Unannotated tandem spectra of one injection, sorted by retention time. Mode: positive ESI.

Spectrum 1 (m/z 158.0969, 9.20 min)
<mz_values>55.935 78.998 97.008 106.993 120.024 125.003 130.009 141.019 148.019 158.097</mz_values>
<intensity_values>3.8 13.7 55.0 41.7 6.0 84.4 9.6 7.6 14.1 100.0</intensity_values>

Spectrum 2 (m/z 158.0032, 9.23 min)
<mz_values>78.998 97.008 106.993 120.024 125.003 130.009 141.019 148.019 158.003</mz_values>
<intensity_values>14.6 57.1 40.9 7.6 100.0 13.7 5.7 16.8 4.7</intensity_values>

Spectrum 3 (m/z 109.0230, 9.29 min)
<mz_values>67.055 68.050 71.941 72.938 97.120</mz_values>
<intensity_values>74.0 85.8 63.5 100.0 52.2</intensity_values>

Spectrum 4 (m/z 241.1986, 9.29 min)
<mz_values>57.071 67.055 75.027 93.037 115.058 116.053 130.967 200.202 241.198</mz_values>
<intensity_values>10.4 4.4 49.8 100.0 5.0 26.1 4.3 6.2 29.3</intensity_values>

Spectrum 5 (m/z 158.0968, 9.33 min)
<mz_values>55.935 58.066 78.998 97.008 106.993 120.024 125.003 130.008 141.018 148.019 158.097</mz_values>
<intensity_values>5.7 3.7 12.7 63.1 38.0 7.2 82.2 10.5 6.4 13.6 100.0</intensity_values>

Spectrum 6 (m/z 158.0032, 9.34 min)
<mz_values>78.998 97.008 106.993 120.024 125.003 130.008 141.019 148.019 158.003</mz_values>
<intensity_values>17.3 63.0 41.4 8.3 100.0 13.4 5.4 16.6 4.2</intensity_values>

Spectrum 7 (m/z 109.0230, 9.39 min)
<mz_values>60.994 67.055 68.050 69.033 72.938 81.071</mz_values>
<intensity_values>32.0 100.0 73.1 57.7 73.1 42.1</intensity_values>

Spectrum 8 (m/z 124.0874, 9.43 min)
<mz_values>112.040 117.909 124.087</mz_values>
<intensity_values>31.5 6.7 100.0</intensity_values>

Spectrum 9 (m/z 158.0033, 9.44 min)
<mz_values>55.935 78.998 97.008 106.993 120.024 125.003 130.008 148.019</mz_values>
<intensity_values>6.0 18.4 64.2 44.5 12.6 100.0 14.1 17.4</intensity_values>

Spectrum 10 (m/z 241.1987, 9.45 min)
<mz_values>55.055 75.027 93.037 116.053 200.201 241.198</mz_values>
<intensity_values>5.1 37.5 100.0 22.5 4.8 29.8</intensity_values>

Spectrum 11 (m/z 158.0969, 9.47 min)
<mz_values>55.935 78.998 97.008 106.993 112.113 120.024 125.003 130.008 141.018 148.019 158.097</mz_values>
<intensity_values>4.9 16.3 58.6 41.8 3.4 7.2 85.7 12.2 8.6 16.1 100.0</intensity_values>

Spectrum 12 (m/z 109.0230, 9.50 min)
<mz_values>67.055 68.050 72.938 87.005 90.948</mz_values>
<intensity_values>81.2 87.5 100.0 59.7 60.5</intensity_values>

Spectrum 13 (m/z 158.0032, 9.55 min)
<mz_values>55.935 78.998 97.008 106.993 120.024 125.003 130.008 148.019</mz_values>
<intensity_values>4.5 15.4 71.3 50.2 11.0 100.0 15.9 17.8</intensity_values>

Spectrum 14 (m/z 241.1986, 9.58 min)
<mz_values>75.027 93.037 115.058 116.053 190.962 200.202 241.198</mz_values>
<intensity_values>50.7 100.0 5.6 27.1 4.2 7.8 27.1</intensity_values>

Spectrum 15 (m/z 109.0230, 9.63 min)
<mz_values>51.062 67.055 68.050 72.938 79.055 80.037 87.005</mz_values>
<intensity_values>36.3 100.0 96.5 92.8 36.0 34.7 47.8</intensity_values>

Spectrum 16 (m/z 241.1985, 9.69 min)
<mz_values>75.027 93.037 115.058 116.053 200.201 241.198</mz_values>
<intensity_values>34.0 100.0 5.3 21.6 4.4 24.7</intensity_values>

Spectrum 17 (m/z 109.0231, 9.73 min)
<mz_values>63.985 67.055 68.050 70.943 72.938 87.005</mz_values>
<intensity_values>45.7 89.2 87.4 51.3 79.7 100.0</intensity_values>

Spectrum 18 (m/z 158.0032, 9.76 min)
<mz_values>58.066 78.998 97.008 106.993 112.113 117.960 120.024 125.003 130.008 141.019 148.019</mz_values>
<intensity_values>4.1 17.1 63.8 41.3 4.9 4.5 11.9 100.0 13.6 8.0 18.1</intensity_values>

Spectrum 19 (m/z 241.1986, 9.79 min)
<mz_values>62.991 75.027 93.037 115.058 116.053 200.202 241.198</mz_values>
<intensity_values>4.8 45.4 100.0 6.0 20.2 9.0 26.7</intensity_values>

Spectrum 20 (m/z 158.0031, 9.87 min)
<mz_values>78.998 97.008 106.993 112.113 120.024 125.003 130.008 141.019 148.019</mz_values>
<intensity_values>12.1 58.5 38.3 4.6 5.8 100.0 10.3 7.8 18.8</intensity_values>

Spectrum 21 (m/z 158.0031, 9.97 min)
<mz_values>55.935 78.998 97.008 106.993 120.024 125.003 130.008 141.019 148.019 158.003</mz_values>
<intensity_values>8.1 18.0 74.6 53.5 10.6 100.0 16.9 7.2 24.6 6.1</intensity_values>

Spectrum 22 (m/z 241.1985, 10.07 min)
<mz_values>69.071 75.027 93.037 115.058 116.053 241.198</mz_values>
<intensity_values>4.2 40.3 100.0 5.9 22.3 28.4</intensity_values>

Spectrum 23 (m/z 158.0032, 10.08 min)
<mz_values>78.998 97.008 106.993 112.076 112.112 120.024 125.003 130.008 141.019 148.018</mz_values>
<intensity_values>12.6 57.9 45.5 6.3 4.7 6.3 100.0 13.2 8.9 18.2</intensity_values>

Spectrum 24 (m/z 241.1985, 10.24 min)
<mz_values>75.027 93.037 115.058 116.053 241.198</mz_values>
<intensity_values>42.2 100.0 5.6 22.3 29.0</intensity_values>

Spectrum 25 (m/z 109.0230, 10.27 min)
<mz_values>67.055 68.050 69.036 72.938 87.005 90.948</mz_values>
<intensity_values>42.9 40.3 47.4 100.0 52.5 56.8</intensity_values>

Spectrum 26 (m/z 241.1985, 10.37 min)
<mz_values>55.055 75.027 93.037 116.053 241.199</mz_values>
<intensity_values>5.1 45.7 100.0 19.3 31.2</intensity_values>

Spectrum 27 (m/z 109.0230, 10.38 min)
<mz_values>67.055 68.050 69.050 72.938 87.005 90.948</mz_values>
<intensity_values>90.4 74.4 51.8 100.0 41.8 61.2</intensity_values>

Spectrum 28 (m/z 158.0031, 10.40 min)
<mz_values>78.998 97.008 106.993 112.076 120.024 125.003 130.008 141.019 148.018 158.003</mz_values>
<intensity_values>15.1 58.8 47.7 4.4 12.1 100.0 14.6 6.2 16.5 5.8</intensity_values>

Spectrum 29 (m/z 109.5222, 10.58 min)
<mz_values>51.222 72.938 76.113 91.788 106.844 106.939</mz_values>
<intensity_values>45.4 100.0 56.8 53.0 55.2 54.2</intensity_values>

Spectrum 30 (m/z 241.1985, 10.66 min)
<mz_values>75.027 93.037 116.053 200.201 241.198</mz_values>
<intensity_values>38.1 100.0 24.0 16.7 26.0</intensity_values>

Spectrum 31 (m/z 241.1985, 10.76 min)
<mz_values>57.071 75.027 93.037 115.058 116.053 200.201 241.198</mz_values>
<intensity_values>4.0 40.8 100.0 7.6 21.2 20.6 36.1</intensity_values>

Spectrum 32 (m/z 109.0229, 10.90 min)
<mz_values>67.055 68.050 72.938 91.897</mz_values>
<intensity_values>64.2 100.0 49.5 27.8</intensity_values>

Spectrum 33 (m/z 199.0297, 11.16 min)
<mz_values>55.935 74.097 78.998 97.008 100.076 106.992 120.024 125.003 128.951 130.008 135.946 146.962 148.019 158.003 158.961 169.978 176.014</mz_values>
<intensity_values>15.4 46.8 13.4 43.4 9.4 59.2 5.2 100.0 15.0 15.5 5.7 7.9 14.8 56.6 9.1 4.3 28.4</intensity_values>

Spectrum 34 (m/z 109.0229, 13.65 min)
<mz_values>53.745 68.051 68.531 68.534 72.938 77.187</mz_values>
<intensity_values>52.2 99.4 100.0 61.9 84.2 49.2</intensity_values>

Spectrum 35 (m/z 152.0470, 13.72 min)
<mz_values>79.000 88.005 97.010 100.015 111.021 115.965 116.973 133.975 138.980</mz_values>
<intensity_values>5.9 63.5 20.3 6.6 100.0 40.9 6.7 16.0 10.6</intensity_values>

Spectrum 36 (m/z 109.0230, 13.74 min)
<mz_values>56.986 68.050 72.938 87.005</mz_values>
<intensity_values>49.4 94.5 100.0 89.7</intensity_values>

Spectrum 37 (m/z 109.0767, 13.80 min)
<mz_values>68.050 72.938 101.938 109.077</mz_values>
<intensity_values>7.9 5.4 2.0 100.0</intensity_values>

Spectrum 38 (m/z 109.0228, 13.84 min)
<mz_values>60.030 60.930 68.050 72.938</mz_values>
<intensity_values>34.5 37.0 100.0 75.0</intensity_values>

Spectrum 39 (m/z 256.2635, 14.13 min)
<mz_values>57.071 74.061 88.076 88.929 102.092 143.961 256.263</mz_values>
<intensity_values>20.9 9.6 19.6 3.9 8.8 4.9 100.0</intensity_values>

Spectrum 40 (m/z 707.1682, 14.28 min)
<mz_values>86.097 91.058 184.074 371.822 566.277 613.776 707.169</mz_values>
<intensity_values>7.3 6.6 19.6 5.7 5.6 5.9 100.0</intensity_values>

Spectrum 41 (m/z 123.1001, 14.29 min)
<mz_values>82.066 83.061 107.069 123.100</mz_values>
<intensity_values>0.7 1.4 0.6 100.0</intensity_values>

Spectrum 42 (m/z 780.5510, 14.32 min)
<mz_values>55.055 56.050 57.071 67.055 69.071 71.074 71.086 79.055 81.071 83.086 85.102 86.097 93.070 95.086 97.102 109.102 121.101 123.117 146.982 184.074 780.551</mz_values>
<intensity_values>17.0 9.6 44.0 41.7 13.8 25.2 18.3 5.6 37.4 11.3 9.4 94.5 7.2 27.6 5.9 10.1 4.1 4.1 100.0 4.8 76.3</intensity_values>

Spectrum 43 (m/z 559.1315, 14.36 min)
<mz_values>69.071 168.943 184.782 191.239 202.919 293.745 351.721 559.132</mz_values>
<intensity_values>2.3 1.8 1.8 2.2 1.8 1.9 2.2 100.0</intensity_values>

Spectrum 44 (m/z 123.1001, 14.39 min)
<mz_values>80.058 82.053 82.066 83.061 123.100</mz_values>
<intensity_values>0.7 1.0 0.9 2.1 100.0</intensity_values>

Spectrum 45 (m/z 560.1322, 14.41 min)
<mz_values>67.055 76.078 110.959 431.204 560.133</mz_values>
<intensity_values>3.5 3.7 3.4 3.4 100.0</intensity_values>

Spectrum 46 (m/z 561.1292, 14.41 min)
<mz_values>62.895 67.055 191.130 324.275 402.276 561.131</mz_values>
<intensity_values>5.1 5.6 5.3 4.9 5.1 100.0</intensity_values>

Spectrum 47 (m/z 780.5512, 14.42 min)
<mz_values>55.055 56.050 57.071 67.055 69.071 71.074 71.086 79.055 81.071 83.086 85.102 86.097 93.071 95.086 109.102 146.982 508.061 597.483 780.550</mz_values>
<intensity_values>19.3 9.1 39.0 43.7 11.1 21.8 18.3 7.8 40.5 9.0 8.3 95.4 6.6 23.2 10.8 100.0 4.4 5.5 60.2</intensity_values>

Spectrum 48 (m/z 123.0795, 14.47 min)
<mz_values>57.068 67.987 83.061 108.068</mz_values>
<intensity_values>41.5 35.5 100.0 44.0</intensity_values>

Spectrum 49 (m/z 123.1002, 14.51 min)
<mz_values>80.058 82.053 83.061 87.914 123.100</mz_values>
<intensity_values>0.7 2.0 3.9 0.6 100.0</intensity_values>

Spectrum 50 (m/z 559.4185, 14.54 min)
<mz_values>81.907 164.959 287.786 312.719 464.394 559.416</mz_values>
<intensity_values>1.4 1.6 1.6 1.6 1.5 100.0</intensity_values>

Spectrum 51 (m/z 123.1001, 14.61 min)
<mz_values>80.058 82.053 82.066 83.061 123.100</mz_values>
<intensity_values>0.9 0.6 0.9 2.1 100.0</intensity_values>

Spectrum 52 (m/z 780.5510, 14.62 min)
<mz_values>55.055 56.050 57.071 67.055 69.071 71.074 71.086 79.055 81.071 83.086 85.102 86.097 93.071 95.086 109.102 123.117 146.982 273.331 404.703 411.801 575.500 780.551</mz_values>
<intensity_values>19.2 9.7 36.2 39.7 12.5 21.6 22.1 6.5 24.5 12.3 9.9 96.5 5.5 26.0 13.4 4.5 100.0 4.9 4.7 4.5 5.4 60.5</intensity_values>

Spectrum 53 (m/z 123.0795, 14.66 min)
<mz_values>81.070 82.053 83.061</mz_values>
<intensity_values>56.5 100.0 100.0</intensity_values>

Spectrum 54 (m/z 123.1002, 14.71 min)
<mz_values>80.058 82.053 82.066 83.061 108.077 111.856 123.100</mz_values>
<intensity_values>0.6 1.5 0.8 2.1 0.8 0.6 100.0</intensity_values>

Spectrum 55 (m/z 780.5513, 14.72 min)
<mz_values>55.055 56.050 57.071 67.055 69.071 71.074 71.086 79.055 81.071 83.086 85.102 86.097 91.055 93.070 95.086 104.107 109.102 123.117 146.982 184.073 780.550</mz_values>
<intensity_values>19.7 10.9 33.3 47.3 15.3 27.0 17.7 7.0 36.9 9.2 6.9 100.0 6.6 8.8 32.8 4.1 11.7 5.1 99.2 6.9 71.3</intensity_values>

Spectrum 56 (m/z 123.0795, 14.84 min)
<mz_values>67.922 80.058 81.070 82.053 82.066 83.061 98.951</mz_values>
<intensity_values>38.8 39.9 45.5 45.9 65.3 100.0 35.7</intensity_values>

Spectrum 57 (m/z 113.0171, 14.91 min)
<mz_values>58.066 63.704 68.689 83.061</mz_values>
<intensity_values>100.0 30.7 28.1 47.7</intensity_values>

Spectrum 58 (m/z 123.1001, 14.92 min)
<mz_values>80.058 81.071 82.053 83.061 123.100</mz_values>
<intensity_values>0.7 0.7 1.0 2.3 100.0</intensity_values>

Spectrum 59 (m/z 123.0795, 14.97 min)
<mz_values>82.053 83.061</mz_values>
<intensity_values>66.1 100.0</intensity_values>

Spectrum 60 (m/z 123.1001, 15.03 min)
<mz_values>82.053 83.061 123.100</mz_values>
<intensity_values>20.0 2.2 100.0</intensity_values>

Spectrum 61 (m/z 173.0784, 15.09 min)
<mz_values>56.050 58.066 86.097 87.903 90.977 100.113 102.056 132.081 145.097 173.079</mz_values>
<intensity_values>8.4 12.4 17.2 6.4 15.3 10.9 7.6 18.6 17.2 100.0</intensity_values>

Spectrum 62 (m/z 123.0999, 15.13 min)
<mz_values>80.058 82.053 83.061 123.100</mz_values>
<intensity_values>0.7 2.6 2.7 100.0</intensity_values>

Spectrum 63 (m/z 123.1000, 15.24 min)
<mz_values>80.058 82.053 83.061 123.100</mz_values>
<intensity_values>0.6 6.8 2.0 100.0</intensity_values>

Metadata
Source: Mus musculus domesticus
Acquired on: Q Exactive
Study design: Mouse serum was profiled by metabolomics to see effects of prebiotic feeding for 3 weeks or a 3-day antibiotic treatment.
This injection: material: serum
Title: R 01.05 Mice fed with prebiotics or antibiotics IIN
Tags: Mice serum, antibiotics, prebiotics
